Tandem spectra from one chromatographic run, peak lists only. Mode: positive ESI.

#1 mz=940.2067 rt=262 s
M/Z,Abundance
376.1862,1.00
261.1230,0.77
233.1275,0.70
354.1768,0.42
226.1195,0.32
453.2445,0.28
211.1444,0.28
377.1894,0.27
183.1486,0.23
323.1718,0.16
279.1354,0.15
436.2526,0.13
234.1276,0.12
262.1258,0.12
243.1456,0.11
475.2526,0.11
552.3105,0.10
116.0699,0.09
782.4557,0.08
205.1186,0.08
299.1699,0.08
437.2582,0.08
832.4689,0.07
782.1210,0.07
749.1014,0.07
355.1858,0.07
136.0757,0.07
228.1348,0.06
648.4456,0.06
748.7693,0.06
862.4835,0.06
412.2499,0.06
454.2453,0.06
781.7994,0.06
873.5505,0.06
226.1550,0.06

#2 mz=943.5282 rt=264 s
M/Z,Abundance
261.1224,1.00
376.1859,0.78
233.1274,0.75
226.1193,0.49
354.1760,0.38
211.1438,0.35
183.1501,0.29
377.1879,0.23
436.2545,0.22
279.1322,0.19
323.1706,0.18
552.3135,0.18
453.2468,0.16
262.1252,0.16
243.1446,0.13
234.1308,0.13
408.2590,0.13
437.2544,0.12
226.1500,0.11
116.0714,0.10
648.4439,0.10
215.1386,0.09
782.1208,0.09
475.2513,0.09
198.1245,0.09
136.0748,0.09
227.1209,0.08
197.1257,0.08
874.5629,0.07
873.5570,0.07
905.5018,0.07
355.1809,0.07
782.4530,0.07
553.3128,0.07
815.1508,0.07
169.1336,0.06

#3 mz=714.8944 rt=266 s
M/Z,Abundance
226.1177,1.00
345.1774,0.61
183.1488,0.45
198.1234,0.35
211.1435,0.30
323.1740,0.26
452.2884,0.19
662.4217,0.19
663.4256,0.18
419.2265,0.18
115.0860,0.17
436.2562,0.17
408.2590,0.16
421.2746,0.16
227.1212,0.15
230.1139,0.14
324.2245,0.14
129.0988,0.14
328.1476,0.14
327.1671,0.13
226.1546,0.12
208.1079,0.11
308.2022,0.11
534.3648,0.11
130.0687,0.11
506.3651,0.09
325.2267,0.09
635.4393,0.09
260.1078,0.09
551.3917,0.08
697.3673,0.08
342.1854,0.08
535.3676,0.08
331.7182,0.08
533.3019,0.07
199.1310,0.07

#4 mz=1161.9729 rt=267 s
M/Z,Abundance
410.2413,1.00
282.1790,0.62
452.2469,0.59
339.1641,0.57
367.2334,0.50
662.3859,0.49
168.0637,0.45
733.4341,0.44
226.1180,0.42
311.1730,0.42
204.0888,0.39
1011.5552,0.37
411.2442,0.36
424.2549,0.34
274.0953,0.31
183.1498,0.31
211.1476,0.31
1072.0588,0.28
186.0754,0.28
734.4247,0.27
453.2462,0.25
676.4274,0.24
299.2103,0.23
382.2487,0.21
365.1056,0.21
1022.5444,0.21
1073.0647,0.20
523.3354,0.20
136.0782,0.19
240.1676,0.18
480.3130,0.18
144.0669,0.18
889.5476,0.18
227.1237,0.18
366.1370,0.17
861.4769,0.16

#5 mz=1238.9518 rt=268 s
M/Z,Abundance
226.1182,1.00
366.1398,0.59
436.2503,0.53
414.2373,0.52
138.0552,0.50
204.0861,0.49
316.1873,0.41
1225.6572,0.37
168.0652,0.37
453.2431,0.30
624.3714,0.26
564.2820,0.24
323.1708,0.21
415.2350,0.21
325.1861,0.20
186.0755,0.20
408.2599,0.20
625.3664,0.20
159.0915,0.19
197.1276,0.18
479.2546,0.17
437.2586,0.16
354.1796,0.16
1186.0042,0.14
424.2545,0.14
197.0437,0.14
436.2071,0.14
167.0358,0.14
666.3882,0.13
972.6406,0.12
397.2221,0.12
511.2835,0.12
762.4647,0.12
965.5565,0.12
169.1286,0.12
493.2756,0.12

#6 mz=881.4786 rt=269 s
M/Z,Abundance
226.1171,1.00
340.1593,0.34
341.1820,0.34
436.2518,0.29
217.1321,0.25
227.1271,0.20
211.1416,0.19
484.7853,0.19
183.1479,0.17
136.0746,0.16
198.1216,0.16
507.2291,0.15
120.0777,0.14
846.4158,0.14
115.0901,0.14
803.4420,0.13
437.2635,0.13
533.3022,0.13
86.1124,0.13
297.1715,0.12
423.2397,0.12
453.2472,0.12
721.4347,0.12
774.4542,0.11
312.1766,0.11
452.3186,0.11
266.1500,0.11
511.2921,0.10
332.1650,0.10
784.0854,0.10
245.1271,0.10
535.3355,0.10
662.3563,0.10
355.1855,0.09
635.8989,0.09
124.0400,0.09

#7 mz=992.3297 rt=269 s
M/Z,Abundance
169.1337,1.00
426.2379,0.93
230.1115,0.92
197.1295,0.91
325.1867,0.82
729.4005,0.70
396.2218,0.68
226.1195,0.67
862.4839,0.65
282.1824,0.65
603.3458,0.65
495.2977,0.61
211.1445,0.58
721.4642,0.57
136.0766,0.56
205.1155,0.55
183.1494,0.54
572.8240,0.54
408.2213,0.53
863.4874,0.51
280.1601,0.50
354.1797,0.50
298.1769,0.50
572.3187,0.48
86.0976,0.48
608.3741,0.46
660.3870,0.44
603.8541,0.43
448.2254,0.41
740.3796,0.41
509.3009,0.40
110.0724,0.38
315.2023,0.37
453.2415,0.37
691.3496,0.37
933.5220,0.36

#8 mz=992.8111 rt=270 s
M/Z,Abundance
197.1303,1.00
862.4755,0.92
169.1350,0.86
280.1671,0.84
729.4044,0.75
325.1889,0.73
211.1431,0.68
572.3288,0.65
608.3782,0.62
183.1507,0.61
226.1176,0.60
509.3109,0.59
136.0775,0.56
495.2952,0.56
426.2333,0.55
603.8452,0.53
721.4582,0.53
408.2228,0.50
396.2229,0.48
609.3816,0.48
622.3918,0.47
205.1164,0.46
572.8342,0.43
933.5215,0.43
230.1159,0.43
464.2271,0.42
282.1812,0.41
615.3558,0.38
261.1248,0.36
198.1300,0.34
448.2327,0.33
659.8798,0.32
740.3764,0.31
863.4808,0.31
298.1783,0.31
603.3477,0.31

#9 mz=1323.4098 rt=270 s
M/Z,Abundance
1323.4058,1.00
366.1395,0.64
138.0546,0.61
204.0858,0.52
495.2895,0.44
862.4697,0.44
396.2238,0.27
197.1288,0.27
168.0643,0.24
186.0750,0.21
721.4664,0.20
608.3710,0.19
509.3077,0.18
183.1501,0.17
512.2031,0.15
448.2247,0.14
1143.6418,0.14
609.3719,0.13
622.4014,0.12
866.4911,0.12
735.4823,0.12
334.1912,0.12
784.9319,0.12
252.1068,0.12
1245.6881,0.11
245.1306,0.11
577.3016,0.11
169.1347,0.11
411.2906,0.10
324.1754,0.10
110.0667,0.10
1205.6729,0.10
200.1049,0.10
529.2957,0.09
426.2364,0.09
313.2227,0.09

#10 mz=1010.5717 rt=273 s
M/Z,Abundance
325.1871,1.00
169.1326,0.94
396.2233,0.88
197.1286,0.81
862.4808,0.70
298.1780,0.61
211.1444,0.59
280.1666,0.58
448.2322,0.54
426.2351,0.51
729.4019,0.50
509.3108,0.47
622.3907,0.47
205.1197,0.43
572.3306,0.42
183.1489,0.42
740.3693,0.37
572.8328,0.35
261.1239,0.35
136.0742,0.35
252.1081,0.33
691.3522,0.33
365.2107,0.31
230.1137,0.30
226.1165,0.28
143.1195,0.26
413.7331,0.26
282.1825,0.25
456.2775,0.24
939.5406,0.24
615.3538,0.23
366.1340,0.23
666.3523,0.23
408.2236,0.23
735.4749,0.22
863.4860,0.22

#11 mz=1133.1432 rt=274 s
M/Z,Abundance
444.2446,1.00
248.1249,0.88
204.0870,0.37
298.1754,0.28
183.1485,0.27
226.1190,0.27
211.1432,0.23
186.0767,0.22
445.2442,0.22
213.1591,0.22
607.3074,0.19
261.1194,0.19
249.1316,0.17
282.1818,0.17
366.1432,0.16
354.1799,0.15
136.0751,0.15
197.1257,0.15
423.3015,0.13
437.2133,0.13
214.1599,0.13
553.3124,0.12
683.3698,0.12
324.2275,0.12
1125.9314,0.12
577.3101,0.11
168.0655,0.11
344.2010,0.11
147.0774,0.11
426.2370,0.11
507.2223,0.11
144.0654,0.11
310.2117,0.11
198.1232,0.11
675.3546,0.11
341.1610,0.10

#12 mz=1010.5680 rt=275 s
M/Z,Abundance
169.1332,1.00
325.1862,0.73
280.1635,0.66
622.3931,0.64
183.1473,0.62
509.3043,0.62
230.1114,0.56
211.1431,0.54
396.2252,0.54
197.1272,0.53
572.3275,0.51
143.1174,0.40
365.2066,0.40
572.8318,0.38
862.4693,0.37
691.3496,0.35
448.2252,0.35
136.0793,0.34
426.2350,0.32
519.2621,0.31
566.3275,0.30
729.4088,0.29
282.1810,0.28
456.2825,0.28
415.2592,0.28
205.1168,0.27
110.0734,0.27
226.1235,0.27
679.4186,0.26
933.5120,0.25
408.2236,0.25
615.3590,0.25
298.1836,0.24
268.1660,0.23
666.3637,0.23
577.3051,0.22

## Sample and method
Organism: Homo sapiens
MS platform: maXis
Study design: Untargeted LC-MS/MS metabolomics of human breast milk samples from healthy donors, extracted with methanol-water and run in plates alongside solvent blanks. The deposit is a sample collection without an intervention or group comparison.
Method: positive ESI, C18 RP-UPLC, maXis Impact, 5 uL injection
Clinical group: healthy
Extract: methanol-water (4:1)
Material: breast milk
